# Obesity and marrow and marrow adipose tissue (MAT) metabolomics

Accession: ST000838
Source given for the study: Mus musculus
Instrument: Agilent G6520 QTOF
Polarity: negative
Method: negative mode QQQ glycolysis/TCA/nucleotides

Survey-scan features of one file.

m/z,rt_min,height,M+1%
233.062,24.31,4.2e2,-
594.777,24.31,4.1e2,-
530.320,24.31,3.9e2,-
475.847,24.33,4.1e2,-
535.814,24.34,4.0e2,-
314.904,24.39,6.0e2,-
268.905,24.39,4.9e2,-
191.020,24.41,4.4e2,-
475.841,24.44,4.4e2,-
348.877,24.44,3.6e2,-
268.900,24.46,7.4e2,-
407.283,24.46,5.9e2,-
444.245,24.46,5.4e2,-
462.275,24.46,4.9e2,-
314.909,24.49,7.6e2,-
330.919,24.51,7.9e2,-
257.927,24.51,7.3e2,-
198.957,24.51,6.7e2,-
259.925,24.51,6.5e2,-
476.842,24.51,4.0e2,-
488.283,24.52,7.5e2,-
290.909,24.52,7.2e2,-
313.908,24.52,6.4e2,-
462.268,24.52,5.9e2,-
490.804,24.52,5.6e2,-
155.948,24.52,5.6e2,-
367.889,24.52,4.9e2,-
353.859,24.52,4.8e2,-
501.268,24.52,4.4e2,-
515.283,24.52,4.3e2,-
594.779,24.52,4.1e2,-
260.921,24.54,6.9e2,-
325.019,24.54,6.0e2,-
332.916,24.54,5.1e2,-
535.806,24.54,3.9e2,-
477.263,24.54,3.8e2,-
214.914,24.57,4.1e2,-
339.036,24.62,3.6e2,-
346.875,24.64,7.1e2,-
372.872,24.64,6.7e2,-
